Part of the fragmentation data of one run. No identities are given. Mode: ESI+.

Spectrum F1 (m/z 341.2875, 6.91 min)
m/z        height
=====================
72.0915    18
88.1087    25
99.0654    27
109.1196   18
130.9790   19
135.1095   18
139.0941   20
143.0892   18
157.1075   24
159.0801   19
171.0773   18
207.0384   21
212.0201   18
217.1974   18
223.0414   21
225.0417   27
227.0212   23
229.0142   19
229.1677   18
247.0107   21
251.0884   21
253.1912   18
256.9394   19
264.9847   20
265.0150   36
266.9996   35
267.0327   45
267.2228   19
267.9933   20
268.9832   72
269.9875   29
271.0154   24
271.0431   29
283.0291   100
284.0344   25
285.0480   26

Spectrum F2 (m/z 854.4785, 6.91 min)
m/z        height
=====================
50.0104    4
172.1476   4
262.1150   4
308.8285   3
382.3618   5
412.9809   4
422.3413   63
423.3450   18
424.3500   6
425.3554   4
452.2699   4
455.1207   100
455.3028   5
456.1191   41
457.1150   28
458.1102   7
459.1400   4
469.0563   4
487.0468   4
506.0450   4
506.9896   4
591.8388   3
617.7499   4
679.4277   4
711.1891   4
739.1660   4
743.8009   5
744.1361   4
811.1553   3
851.0448   4
851.4835   4
851.5587   4
851.5968   10
852.4824   4
852.6165   4
852.7332   4

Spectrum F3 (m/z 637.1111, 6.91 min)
m/z        height
=====================
53.9241    8
146.1234   9
149.0484   8
155.1447   9
172.1484   12
175.1144   9
184.0779   10
197.0987   8
218.0804   8
225.0355   13
235.0263   8
257.0724   9
262.0184   8
265.0074   10
271.1475   8
271.9929   9
292.3138   8
312.1289   8
326.9619   12
337.1276   9
383.7053   9
387.2022   10
391.2045   9
401.2241   11
418.9924   12
447.0961   9
486.9605   9
520.6664   10
535.9725   12
561.9722   8
567.2972   9
634.4265   11
634.4670   10
635.1450   12
635.4266   50
637.1063   100

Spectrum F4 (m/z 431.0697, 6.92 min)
m/z        height
=====================
118.1409   16
133.0161   20
147.0406   17
147.1226   17
148.1252   17
149.0428   43
151.0212   48
152.0250   23
167.0517   17
169.0349   35
173.0759   17
193.0125   17
220.1112   26
269.9743   17
270.9988   17
285.0076   35
287.1738   17
289.0085   17
311.2906   21
312.2985   30
324.3235   17
326.9668   34
327.9672   48
328.9547   17
340.3416   19
341.3026   21
342.3372   21
344.9749   100
345.9754   22
346.9708   52
347.9735   17
405.1599   20
410.3827   16
428.4013   17
429.3144   58
429.3911   18

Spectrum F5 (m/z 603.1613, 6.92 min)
m/z        height
=====================
73.0689    24
123.1110   25
133.0144   23
149.0252   22
150.0469   24
172.1510   55
187.1526   24
189.1069   24
189.1710   22
199.0773   25
207.1162   24
227.1733   22
238.9813   22
248.0351   28
271.0067   26
283.0663   25
331.2643   22
347.9618   24
353.0021   30
399.1058   22
402.9543   30
408.0376   24
418.0312   26
457.1205   24
458.1541   22
458.7928   24
486.4561   23
529.8445   23
536.3915   23
542.5803   25
570.7028   23
600.3151   22
600.3846   27
600.6975   26
601.3779   36
603.1600   100

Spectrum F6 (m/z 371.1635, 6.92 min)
m/z        height
=====================
66.0482    18
96.0791    23
114.0490   21
134.1037   22
168.9751   18
174.1264   19
186.0851   23
192.9833   33
216.0122   20
216.9835   20
225.0383   18
225.0803   18
228.9901   19
236.9813   20
242.2600   21
271.0656   20
279.1091   20
285.0059   19
292.0555   29
295.9936   18
298.8260   19
299.0713   21
302.2456   28
308.9822   19
314.2532   20
314.8998   18
324.3225   100
325.3355   31
326.3293   23
332.2702   34
340.2931   19
352.2516   22
352.3896   42
354.8725   18
368.4270   27
371.1610   32

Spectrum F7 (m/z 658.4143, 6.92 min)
m/z        height
=====================
74.0614    10
119.0586   10
125.1047   10
134.0637   20
143.0939   10
189.0999   10
195.0906   15
212.1224   39
214.1255   10
216.1583   10
220.0811   18
226.0479   14
235.0263   9
250.1355   14
292.1099   10
309.1535   14
313.1465   13
359.0200   10
381.2729   12
403.9949   9
419.1730   11
446.3116   29
447.3259   13
460.9607   10
464.3240   100
465.3296   23
466.3376   10
468.3312   10
475.0166   10
478.9550   11
565.3624   11
605.6862   10
635.7049   11
656.4235   15
656.7881   13
658.4109   51

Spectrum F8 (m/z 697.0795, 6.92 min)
m/z        height
=====================
111.1185   15
121.9269   17
165.0436   17
167.0604   16
172.1519   25
225.0415   22
231.0469   16
237.0303   18
251.1167   16
272.0214   16
298.3418   58
299.8271   19
301.1369   23
321.0231   19
345.1928   17
355.1480   16
361.8588   16
371.0244   21
371.1591   85
372.1635   28
387.8921   16
422.3364   38
460.9590   17
478.9608   28
480.0000   19
504.1568   16
534.9941   16
538.3736   17
660.0383   17
693.4700   27
694.1065   18
694.4517   38
694.7662   40
695.1006   66
695.4438   16
697.0746   100

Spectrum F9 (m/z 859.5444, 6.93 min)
m/z        height
=====================
102.1015   8
121.0678   7
130.1747   6
162.0076   6
172.1503   10
199.1194   7
287.1490   10
299.0576   7
371.1666   15
402.9803   6
415.9482   6
422.3409   18
423.3491   11
424.3375   12
455.1189   26
456.1193   13
456.2960   7
456.3270   6
457.1223   25
457.3118   7
458.1243   9
459.1113   10
463.2886   7
465.1180   7
466.1349   6
482.3117   6
500.3156   10
512.8331   7
530.0001   7
534.0684   6
743.4571   7
743.8059   6
748.7712   6
773.4132   10
857.2045   8
859.5366   100

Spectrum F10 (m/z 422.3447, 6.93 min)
m/z        height
=====================
83.9576    12
102.0955   11
118.9463   11
131.9731   11
137.0533   11
138.0842   12
153.0074   12
169.0373   13
178.9400   12
188.9989   11
189.0454   16
194.2035   11
205.0896   12
215.0869   11
222.7477   11
238.1368   11
245.0474   19
255.2299   14
260.0335   13
261.1438   13
262.1280   12
268.0004   13
269.9785   11
271.0265   11
288.0076   12
290.9930   11
300.9232   11
326.9754   14
341.2403   11
353.1817   12
355.2100   11
383.1569   14
419.1761   17
419.2811   18
420.3612   12
422.3423   100

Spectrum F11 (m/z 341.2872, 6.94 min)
m/z        height
=====================
115.0570   67
130.9836   39
131.0656   41
145.0702   45
153.1107   41
167.0140   38
210.9877   37
212.0387   41
225.1789   37
226.0450   87
228.9986   63
248.9870   49
252.9798   49
254.9628   50
254.9949   42
255.2108   40
265.0190   60
266.9987   90
267.0363   90
267.9158   42
267.9972   60
268.0342   59
268.9738   66
269.0183   43
270.9705   41
270.9943   71
271.0167   60
278.3126   41
279.2588   37
283.0303   52
284.0299   54
286.0371   100
299.9444   38
302.1490   45
303.0206   42
323.2802   55

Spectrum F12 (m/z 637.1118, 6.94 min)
m/z        height
=====================
112.8693   7
120.1137   6
142.0659   9
149.0464   6
152.1159   6
249.2047   6
262.7884   7
266.9947   8
284.9983   8
333.1963   7
357.1464   6
361.0161   9
369.9033   6
387.1889   6
390.6936   6
401.2206   11
414.0567   6
414.1498   6
429.0681   6
437.1831   6
448.9838   7
454.4506   7
489.0254   6
518.1381   6
529.0624   7
534.9650   9
572.1196   6
582.9862   6
593.8484   6
611.4552   6
612.6949   7
633.4727   6
633.6464   7
634.4222   7
635.4350   22
637.1057   100

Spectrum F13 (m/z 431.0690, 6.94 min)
m/z        height
=====================
101.0635   10
121.9688   11
149.0439   25
151.0265   25
167.0579   41
169.0496   13
170.0370   12
172.1877   12
207.1335   10
209.0107   13
225.0412   12
225.1610   10
227.0146   18
244.0213   10
268.9756   16
279.1193   10
285.0051   20
311.2936   30
312.3018   20
315.9842   11
326.9660   66
327.9690   20
328.9640   17
340.3366   12
344.9781   100
345.9725   20
346.9706   30
347.9764   15
362.9758   11
382.3474   13
384.9568   12
387.1556   12
400.9967   13
402.9647   11
405.1636   15
429.3178   22

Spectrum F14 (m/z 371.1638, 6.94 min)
m/z        height
=====================
107.0833   20
128.0667   19
133.0127   19
133.8299   18
138.9876   20
150.1286   20
151.0177   21
151.1463   19
154.1557   18
161.1080   18
164.1050   26
172.9426   19
174.1292   20
210.0225   18
226.0809   21
227.0428   25
228.9752   26
229.0023   18
229.1347   19
255.0520   19
268.9846   22
269.9757   21
285.0110   43
285.1814   19
323.8726   19
324.3282   100
325.3244   62
330.9678   20
339.2707   19
341.9717   19
342.9358   18
343.9639   20
352.3917   25
353.4033   22
354.3627   25
368.4210   30

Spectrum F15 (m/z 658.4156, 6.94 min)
m/z        height
=====================
94.0669    12
127.0920   14
149.0421   17
172.1492   17
195.0899   25
207.0334   15
212.1168   56
213.1218   19
220.0876   21
250.1327   34
257.1522   11
283.0363   13
313.1434   44
314.1454   13
320.9984   11
353.0786   13
367.7038   11
382.3535   14
388.9662   16
400.9912   14
418.7432   11
446.3163   24
461.9460   11
463.2975   12
464.3261   100
464.3756   11
465.3255   16
465.3817   11
466.3336   11
489.0957   22
534.9746   11
565.3558   14
566.3524   19
614.3745   17
654.5381   12
658.4116   65

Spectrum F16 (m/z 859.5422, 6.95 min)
m/z        height
=====================
140.0986   9
169.0295   10
312.6950   9
335.0099   10
337.9388   10
365.3094   9
371.1642   32
382.3530   11
383.3512   9
386.2766   10
422.3456   27
423.2270   10
423.3427   29
424.3358   19
425.2707   11
440.9856   10
455.1104   34
456.1250   28
456.3015   9
457.1164   21
458.1214   13
461.3152   11
529.1310   9
684.6833   12
686.4423   9
688.0330   9
723.8073   9
743.8018   10
744.4631   9
753.7313   11
795.6847   9
852.0429   10
856.3890   16
857.1818   9
857.5338   13
859.5361   100

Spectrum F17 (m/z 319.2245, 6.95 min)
m/z        height
=====================
60.0135    29
123.8624   38
133.0076   45
151.0216   51
152.0178   28
153.0664   46
155.0012   27
160.9692   45
166.9549   31
169.0993   40
175.0330   37
177.1491   28
190.9502   39
191.0052   38
192.8978   42
193.0110   38
195.0086   32
198.9568   33
205.1038   34
207.0277   69
209.0138   95
209.0640   41
211.0316   43
213.0104   34
222.9881   27
225.0391   100
226.0387   47
227.0209   66
229.0625   39
237.8730   41
239.1905   36
264.9007   41
278.1766   35
303.1279   35
312.2205   33
319.2249   30

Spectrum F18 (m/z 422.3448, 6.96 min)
m/z        height
=====================
107.0875   13
129.0677   11
133.1132   14
143.8275   13
147.0791   13
149.0512   11
150.0580   11
163.9700   11
167.0577   16
173.9928   14
174.1003   12
179.0012   11
196.9984   12
205.0031   11
215.0196   13
217.0715   12
229.0324   14
235.0569   11
245.0536   14
259.0370   12
280.9594   14
285.0991   11
287.0043   12
296.0211   12
301.0164   11
313.2086   20
321.0447   13
336.0735   11
354.1764   11
376.0090   11
387.9433   11
401.1545   17
419.1842   16
419.2719   11
420.2770   14
422.3417   100

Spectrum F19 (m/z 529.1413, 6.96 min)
m/z        height
=====================
130.1618   27
131.9823   15
147.1083   14
162.9861   22
194.0235   16
199.1320   34
209.0582   16
246.1680   21
247.1729   15
254.9706   14
257.9852   14
263.0334   15
268.0395   15
270.9864   16
295.9937   17
308.0744   14
312.9588   14
318.1263   17
326.9977   17
330.9651   22
338.7289   16
344.9847   18
349.9901   15
354.9451   22
357.2178   15
377.2671   14
384.9463   21
387.9746   16
395.1040   15
398.1144   21
399.1200   19
402.9767   15
410.9380   17
439.2972   14
527.3338   27
529.1381   100

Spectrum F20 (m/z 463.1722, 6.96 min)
m/z        height
=====================
105.0703   17
145.0702   18
151.0220   21
178.9790   14
195.9337   15
207.0327   49
223.0614   40
225.0430   100
226.0439   33
227.0323   23
254.9712   18
265.0215   18
267.0141   25
274.0005   15
281.0540   25
283.0320   16
285.0155   18
286.0147   15
298.9996   15
299.0601   42
300.0599   15
301.0637   18
363.0791   15
381.1098   30
383.1505   21
385.2967   22
395.0952   15
397.1091   42
417.1366   15
418.1362   17
419.1817   41
435.1488   40
436.1530   18
440.1537   16
441.1562   17
458.1714   14

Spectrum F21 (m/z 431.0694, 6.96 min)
m/z        height
=====================
84.0833    18
113.9599   19
133.0115   18
134.0135   19
147.0624   23
149.0462   67
151.0258   38
162.0809   19
179.0624   20
212.2327   24
225.0418   52
225.1878   20
266.9303   19
273.0435   21
285.0075   27
285.0504   29
286.0063   47
293.0862   22
294.3028   20
311.2963   33
326.9648   93
327.9657   31
328.9650   35
344.9774   100
345.9776   46
346.9722   34
362.9821   25
369.1475   31
386.7614   19
387.0939   22
398.9968   19
400.9901   27
405.1802   37
412.3495   21
429.3225   72
429.4054   23

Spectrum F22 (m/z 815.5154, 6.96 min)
m/z        height
=====================
154.0520   5
161.1358   6
172.1451   7
244.1176   6
257.0917   6
277.0866   8
301.1530   5
315.1718   6
318.1901   6
344.9843   6
371.1574   9
372.9691   7
381.2823   7
382.2884   6
399.8957   8
414.0836   6
416.9345   7
419.1787   7
422.3402   32
423.3385   7
455.1150   13
455.9809   6
456.1277   6
470.0705   6
471.0338   6
488.0577   8
489.0570   8
497.3581   6
503.0238   6
506.0736   10
605.4762   6
742.7118   6
813.1685   7
813.4037   8
813.4995   6
815.5143   100

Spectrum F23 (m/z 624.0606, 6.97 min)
m/z        height
=====================
101.0615   44
157.1076   42
166.0927   38
167.0556   59
172.1534   45
173.0995   45
173.1545   39
227.0327   38
241.2399   42
268.1307   48
268.9746   100
270.2447   43
271.0789   48
272.0816   41
277.0899   44
310.0669   46
346.2320   40
372.9768   45
380.7549   39
411.2253   40
430.3253   42
476.0122   38
478.9597   38
500.1113   38
520.9536   71
577.0117   69
594.0472   41
608.3788   42
620.4488   43
621.3931   76
621.4829   87
621.7313   43
622.0151   59
622.0905   42
622.3076   43
624.0580   69

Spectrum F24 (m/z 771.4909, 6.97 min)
m/z        height
=====================
99.0487    4
171.0598   7
239.0798   4
270.2726   5
287.1497   6
299.1460   4
315.3094   5
326.1562   4
358.7076   4
370.3012   4
371.1641   15
373.2111   4
374.3325   5
375.2507   6
376.3221   5
382.3494   5
383.1473   6
383.3668   5
413.2268   6
419.1722   7
422.3436   5
423.3456   7
443.0296   6
443.9892   4
454.0649   5
476.1613   5
490.0813   6
603.8627   4
607.5231   5
613.3346   5
685.3632   9
741.7096   5
747.2327   4
769.2211   5
769.4771   6
771.4863   100

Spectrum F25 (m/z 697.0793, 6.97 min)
m/z        height
=====================
98.0361    16
149.0471   16
161.0525   16
167.0037   16
172.1506   28
173.0315   17
173.0724   17
214.0354   17
298.3460   55
309.7834   18
330.0135   16
349.2391   17
355.0002   19
371.1618   52
382.3494   18
405.0590   17
422.0089   16
422.3393   57
423.2720   16
423.3459   18
437.5200   18
463.1931   16
473.5572   20
506.3473   21
520.9073   16
534.9781   19
693.4850   30
693.9447   20
694.4600   46
694.7660   29
694.9565   54
695.1057   47
695.1971   19
695.4340   22
695.4767   19
697.0773   100

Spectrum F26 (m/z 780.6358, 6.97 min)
m/z        height
=====================
123.1178   5
143.1035   6
144.9505   5
171.1014   5
204.0799   5
207.0534   6
233.1160   5
258.1513   6
293.1441   5
327.0653   5
359.0089   5
362.9872   5
372.1747   8
379.2636   24
380.2573   23
381.2772   100
382.2780   27
382.3498   65
382.3960   7
383.2750   13
383.3505   23
413.2292   6
422.3425   55
422.4139   6
423.3417   22
424.3325   9
467.0500   6
469.0347   6
475.5757   6
533.3375   5
665.4290   8
665.5572   5
763.1777   5
777.0722   5
778.4686   5
778.6035   5

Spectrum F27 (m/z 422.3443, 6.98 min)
m/z        height
=====================
101.0615   11
123.0736   10
131.0883   13
141.0676   11
146.9871   12
148.1157   12
149.0453   15
159.0827   13
183.9675   11
209.0554   10
222.9644   12
225.0238   14
239.9692   12
243.1276   11
247.0405   11
253.0174   10
269.0106   12
269.9684   10
283.0477   11
319.1344   10
327.0330   10
335.0464   11
344.9749   14
370.9443   15
372.9653   11
373.2803   10
374.9533   10
382.3630   10
383.1761   10
384.8516   10
389.0368   12
416.9670   11
419.1759   10
419.2750   14
420.2916   14
422.3427   100

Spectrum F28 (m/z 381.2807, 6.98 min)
m/z        height
=====================
100.0565   27
102.0755   23
131.1020   27
153.0492   30
157.0976   23
160.1051   42
163.0395   23
169.0140   34
169.1433   28
172.1514   100
173.1512   47
188.1459   23
193.0151   24
198.0072   29
201.1167   30
204.9615   28
215.2532   27
221.0623   23
221.1747   23
225.0148   27
225.0472   49
226.2484   27
234.9747   23
242.1890   28
252.0000   26
252.9732   35
253.0153   59
264.9170   25
266.9926   35
267.0508   32
269.0215   47
271.0135   38
277.0105   26
282.9258   23
285.0035   33
297.0210   27

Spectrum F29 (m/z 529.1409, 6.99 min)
m/z        height
=====================
125.1114   25
130.1648   32
135.0333   25
150.9093   33
163.1055   23
172.1512   24
194.9996   22
199.1348   44
226.0460   25
227.1975   23
246.9874   26
256.1870   27
263.0786   25
283.2654   34
285.0105   23
289.1271   28
293.1748   24
326.9563   26
327.9637   33
343.0149   31
344.9775   36
368.7455   24
370.9286   35
386.9739   40
396.9102   38
398.0700   22
398.1097   38
398.1970   23
399.1101   26
413.0216   30
420.9394   23
462.0273   26
462.7028   24
475.3287   29
495.3071   26
529.1353   100

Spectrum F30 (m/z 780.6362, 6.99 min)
m/z        height
=====================
164.9697   8
172.1532   7
193.0221   4
323.2861   5
333.2871   5
334.0935   5
339.6958   4
347.2688   4
350.0906   5
377.0972   5
379.2692   17
379.3904   5
380.2666   10
381.2788   100
381.7062   4
382.2791   29
382.3482   46
383.2766   10
383.3492   22
384.3552   7
422.3410   80
423.3425   17
424.3445   11
471.0659   5
487.0575   5
500.1807   5
606.3890   6
607.3992   7
622.8911   5
653.0688   5
658.4204   5
665.3903   4
665.4445   5
666.7120   5
676.0457   5
777.6489   5

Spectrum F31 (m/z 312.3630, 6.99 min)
m/z        height
=====================
73.9093    6
107.9328   6
117.0714   8
119.0830   7
137.1349   5
145.0224   7
152.9976   6
169.0063   6
169.0658   6
171.0000   6
178.9959   6
184.0997   6
185.1020   8
230.0025   7
239.0491   6
241.0979   6
246.9624   8
247.9696   7
251.2304   7
255.1283   7
255.1855   6
270.9349   8
281.0861   8
284.1481   6
295.0196   8
298.9363   5
300.9095   6
312.3625   100

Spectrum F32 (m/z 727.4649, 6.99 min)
m/z        height
=====================
147.0673   5
150.9239   4
155.0672   5
172.1560   7
173.1526   4
174.1318   9
177.1359   4
184.1482   4
230.1503   4
243.1229   4
259.0594   4
267.0027   5
271.1493   6
285.9711   4
330.1436   4
360.0043   5
363.2828   5
369.0893   4
371.1640   16
400.9953   4
427.2290   4
453.1587   5
461.9503   5
480.2357   4
551.3140   4
593.2188   4
612.0406   5
616.7130   4
641.3605   11
642.3337   6
644.6254   4
724.1068   5
724.4734   8
725.0895   5
725.5047   9
727.4615   100

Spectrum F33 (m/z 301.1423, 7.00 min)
m/z        height
=====================
53.0169    27
105.0683   31
109.0823   26
129.0678   29
144.0590   28
163.1182   31
168.0564   28
178.0767   31
178.9880   27
193.0028   38
193.8186   26
206.9912   83
207.0292   27
208.0160   28
210.9890   35
211.0208   33
212.9634   28
214.9791   31
219.0948   32
225.0268   28
226.0421   31
227.0387   27
229.0054   41
233.0037   29
241.0023   28
244.0183   29
251.9671   50
266.9987   32
268.9746   100
269.9849   59
270.9756   47
278.1038   36
281.0529   35
290.0171   27
293.1714   27
299.3697   42

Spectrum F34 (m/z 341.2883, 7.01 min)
m/z        height
=====================
72.1034    47
99.0626    43
103.0420   44
115.0514   47
119.0309   42
127.0970   46
128.0037   41
149.0246   47
157.1045   56
192.0262   45
207.0322   56
210.9832   44
211.0295   47
227.0254   68
228.1006   43
246.1662   47
251.0019   67
251.2084   50
252.9821   80
253.9672   51
266.9922   44
267.0251   60
267.0497   53
267.2022   51
268.0347   60
268.9850   100
271.1052   48
272.9450   48
274.0862   47
283.0273   52
284.9978   42
287.0114   45
289.0122   49
302.1802   43
321.2087   44
323.2756   70

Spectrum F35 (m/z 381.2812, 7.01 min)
m/z        height
=====================
85.0965    41
105.0703   42
118.0826   47
119.9830   39
120.0854   43
130.1067   41
131.0702   39
131.8339   39
144.9985   37
170.1411   41
171.1249   44
172.1488   100
173.1498   46
174.1240   40
187.0359   40
192.9835   40
220.9471   38
227.0148   79
243.9406   40
251.1138   40
255.0013   40
263.1561   42
266.9859   40
269.0184   65
270.0389   44
271.0364   37
285.0129   44
285.0421   40
285.9375   40
297.0519   39
324.3274   56
328.9345   40
329.2230   37
366.3630   39
375.4310   37
379.2696   50

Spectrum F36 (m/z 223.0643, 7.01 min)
m/z        height
=====================
45.9755    14
66.8847    14
81.8899    17
97.9771    12
116.0646   14
116.9811   11
120.0070   16
125.9402   11
133.0148   15
134.0931   15
141.0298   13
147.0601   13
149.0391   12
151.0247   12
151.9811   12
158.9799   17
161.9507   20
162.9640   14
163.0243   14
168.9391   14
169.0364   32
178.9602   19
180.9513   12
180.9811   19
188.1170   14
190.9983   92
192.0041   11
194.9972   30
198.2003   12
198.9569   11
206.1932   12
207.0307   53
209.0104   100
210.0114   30
211.0080   21
213.0157   12

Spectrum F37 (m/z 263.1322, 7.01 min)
m/z        height
=====================
104.9888   33
110.9782   32
116.9703   33
121.1029   29
133.0132   58
133.0513   29
150.9752   30
151.0254   32
152.1429   34
167.0500   32
176.9296   30
180.1070   36
189.1603   29
191.8719   28
192.0041   28
209.0130   39
213.0020   32
223.0587   100
224.0733   28
224.9194   33
226.8949   29
227.0777   28
228.9122   32
235.9114   34
251.0288   30

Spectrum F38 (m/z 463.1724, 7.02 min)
m/z        height
=====================
149.0413   19
156.0750   20
167.0555   18
203.0498   22
207.0303   42
210.0094   19
222.9734   18
223.0637   38
225.0434   100
226.0395   28
227.0307   25
240.9544   18
265.0241   39
266.9961   18
268.0021   18
268.9875   19
281.0528   21
283.0209   31
283.0480   23
285.0063   19
287.0017   24
299.0596   66
300.0615   20
365.1423   22
379.0945   26
383.0980   18
385.2914   19
397.1072   26
401.1678   26
417.1269   19
419.1701   45
435.1491   36
437.1971   34
458.1703   21
459.1694   18
460.3265   22

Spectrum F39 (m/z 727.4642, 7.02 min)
m/z        height
=====================
142.0589   6
156.0725   7
179.0678   6
227.8994   6
246.1662   9
250.2009   9
271.1510   8
274.1388   6
287.1571   8
313.0011   6
328.2532   8
331.8621   6
357.0000   6
371.1605   17
372.1744   8
375.1960   7
382.3528   6
384.1187   5
388.0257   5
398.2419   6
409.0187   6
423.3402   5
464.2526   6
489.1399   5
545.8837   5
589.1143   5
591.2069   6
608.9799   5
611.4018   5
637.1503   6
724.3455   5
724.4658   10
725.1046   6
725.4137   6
725.5242   6
727.4595   100

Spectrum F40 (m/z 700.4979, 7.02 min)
m/z        height
=====================
128.1590   8
149.0452   9
151.0534   7
170.1430   8
193.1272   8
293.2259   7
298.3431   13
301.1404   52
303.1426   11
326.9626   7
356.9511   8
357.1416   7
371.1593   30
372.1630   9
400.9804   8
415.2108   7
422.3420   100
422.7814   8
423.3448   33
424.3433   30
447.0461   9
476.1268   7
489.1927   8
502.3686   8
503.3183   9
507.0323   10
522.1154   7
526.0392   7
534.9733   13
554.3624   7
592.6815   8
697.0732   15
697.4376   19
698.0771   26
698.7093   8
700.4965   14

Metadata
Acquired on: maXis
Run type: blank
Dataset: ICBG Stuffs Upload
